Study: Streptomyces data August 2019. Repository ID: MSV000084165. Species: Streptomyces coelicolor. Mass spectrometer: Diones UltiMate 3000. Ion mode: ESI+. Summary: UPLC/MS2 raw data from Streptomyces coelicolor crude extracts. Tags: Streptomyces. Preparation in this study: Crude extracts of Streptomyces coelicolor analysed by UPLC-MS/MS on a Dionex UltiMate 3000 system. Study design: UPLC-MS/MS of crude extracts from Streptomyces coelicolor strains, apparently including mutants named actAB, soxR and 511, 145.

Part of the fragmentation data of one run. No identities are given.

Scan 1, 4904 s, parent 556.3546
MZ I(rel)
53.9239 56
91.0579 62
100.0759 999
133.9620 61
223.0635 109
299.0606 220
316.0645 71
420.3789 60
472.5239 82
538.1989 74
548.5542 59
551.8921 72

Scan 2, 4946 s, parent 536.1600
MZ I(rel)
73.0476 19
91.0576 188
118.9152 16
149.0443 68
167.0550 400
221.1433 21
223.0627 61
239.0945 101
239.9289 17
281.0490 119
299.0607 999
344.9753 176
359.0272 111
415.0351 173
428.5128 22
497.3192 20

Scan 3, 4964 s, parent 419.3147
MZ I(rel)
57.0707 445
71.0862 999
85.1016 530
149.0229 591

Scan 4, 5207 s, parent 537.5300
MZ I(rel)
91.0578 286
149.0439 87
167.0549 682
168.0557 110
221.1476 60
240.0964 77
281.2945 91
282.2774 539
299.0602 999
300.0616 939
344.9750 133
345.9755 113
359.0278 62
360.0305 230
369.2513 60
416.0384 105
474.1991 123
522.9045 68

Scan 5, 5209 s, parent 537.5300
MZ I(rel)
91.0576 283
149.0443 146
167.0551 473
168.0553 179
223.0644 55
239.0961 60
240.0946 50
281.2929 45
282.2803 319
299.0608 813
300.0612 999
344.9753 145
345.9761 243
359.0219 43
360.0290 69
415.0398 52
416.0379 150
474.1569 66

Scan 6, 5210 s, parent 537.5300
MZ I(rel)
73.0479 52
91.0577 337
149.0451 52
150.9171 40
167.0549 564
168.0558 188
239.0942 115
240.0956 60
281.2934 48
282.0540 49
282.2788 338
299.0610 887
300.0616 999
344.9760 68
345.9744 205
359.0287 50
360.0284 64
416.0361 205

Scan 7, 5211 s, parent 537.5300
MZ I(rel)
91.0578 431
149.0444 112
167.0548 544
168.0551 204
225.0427 65
239.0944 121
240.0941 56
281.2951 43
282.0505 64
282.2776 402
299.0604 999
299.3049 119
300.0612 961
344.9751 169
345.9755 237
359.0273 111
360.0274 134
416.0361 195

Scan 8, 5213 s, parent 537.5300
MZ I(rel)
91.0577 355
149.0447 105
167.0549 640
168.0549 210
225.0422 78
239.0944 104
240.0958 90
281.0508 62
282.0520 71
282.2784 264
299.0607 860
299.3045 35
300.0610 999
344.9760 156
345.9751 213
359.0267 70
360.0280 114
416.0359 188

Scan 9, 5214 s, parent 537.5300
MZ I(rel)
73.0475 51
91.0577 361
149.0447 117
167.0548 611
168.0552 153
224.0634 39
239.0947 128
240.0953 98
281.2952 33
282.0504 103
282.2783 303
299.0603 878
299.3049 46
300.0611 999
344.9749 152
345.9760 242
360.0283 175
416.0358 214

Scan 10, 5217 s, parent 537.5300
MZ I(rel)
91.0577 292
149.0446 109
167.0548 553
168.0550 203
223.0635 80
224.0637 59
239.0941 114
240.0943 76
281.0474 68
282.0508 95
282.2779 160
299.0606 919
300.0612 999
344.9754 153
345.9755 233
359.0281 86
360.0272 152
416.0357 208

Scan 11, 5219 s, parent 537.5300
MZ I(rel)
73.0473 65
91.0578 326
149.0445 110
167.0549 558
168.0549 159
223.0632 78
239.0945 104
240.0955 63
281.0500 83
282.0499 79
282.2785 160
299.0606 861
300.0613 999
344.9750 165
345.9755 222
359.0262 77
360.0274 160
416.0361 174

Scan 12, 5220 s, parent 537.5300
MZ I(rel)
73.0475 58
91.0578 301
149.0443 126
167.0550 510
168.0552 172
223.0635 47
239.0934 107
240.0952 67
281.0486 80
282.0501 79
282.2783 111
299.0605 842
300.0611 999
344.9749 143
345.9751 237
359.0267 78
360.0278 152
416.0361 163

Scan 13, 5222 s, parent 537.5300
MZ I(rel)
73.0476 65
91.0577 334
149.0444 119
167.0549 597
168.0554 182
223.0630 58
239.0944 92
240.0948 93
281.0495 74
282.0504 92
282.2787 74
299.0607 876
300.0612 999
344.9754 147
345.9760 201
359.0274 73
360.0274 172
416.0362 222

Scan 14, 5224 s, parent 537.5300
MZ I(rel)
73.0475 61
91.0577 312
149.0441 143
167.0549 550
168.0551 185
223.0627 52
239.0939 98
240.0949 62
281.0494 67
282.0493 95
282.2779 60
299.0606 827
300.0611 999
344.9753 164
345.9752 218
359.0277 81
360.0280 146
416.0356 182

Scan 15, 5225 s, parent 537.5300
MZ I(rel)
73.0474 57
91.0577 329
149.0443 138
167.0549 624
168.0551 197
223.0638 58
239.0944 93
240.0954 82
281.0496 72
282.0508 70
282.2780 52
299.0606 857
300.0610 999
344.9758 177
345.9748 231
359.0274 88
360.0272 161
416.0354 197

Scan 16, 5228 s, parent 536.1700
MZ I(rel)
73.0474 43
91.0577 205
149.0444 111
167.0549 425
223.0626 61
225.0421 35
239.0938 90
281.0493 106
283.0300 18
299.0605 999
326.9655 21
344.9753 199
355.0678 19
359.0268 122
415.0349 122

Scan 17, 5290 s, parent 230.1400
MZ I(rel)
121.9726 180
147.9514 35
165.9617 200
183.9730 42
189.1127 33
213.1124 30
230.1391 999

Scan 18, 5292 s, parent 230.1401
MZ I(rel)
118.9498 49
121.9726 400
136.9606 32
144.9875 50
147.9523 39
165.9619 401
183.9727 63
230.1393 999

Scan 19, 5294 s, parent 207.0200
MZ I(rel)
74.9384 11
115.9641 999
116.9718 34
133.9743 687
138.9799 14
142.9748 37
156.9906 34
165.1134 32
165.9903 83
184.0010 248

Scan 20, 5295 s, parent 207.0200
MZ I(rel)
74.9383 11
92.9484 11
115.9641 999
116.9720 44
133.9743 665
142.9746 38
156.9903 36
165.1133 11
165.9904 88
184.0010 268

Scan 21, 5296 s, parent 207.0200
MZ I(rel)
115.9640 999
116.9721 34
133.9743 625
138.9795 26
142.9747 35
156.9900 50
165.9902 77
184.0009 214

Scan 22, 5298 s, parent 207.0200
MZ I(rel)
74.9380 16
98.9614 10
115.9641 999
116.9721 33
133.9743 620
138.9797 11
142.9748 37
156.9903 35
165.1130 30
165.9906 81
184.0010 230

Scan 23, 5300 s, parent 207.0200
MZ I(rel)
74.9383 11
115.9641 999
116.9719 20
124.9644 11
133.9743 666
142.9745 54
151.9851 11
156.9906 43
165.9904 81
184.0009 289

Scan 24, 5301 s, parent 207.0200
MZ I(rel)
74.9379 13
115.9640 999
116.9723 17
133.9743 610
138.9794 13
142.9746 21
156.9909 37
165.1134 12
165.9902 84
184.0010 275
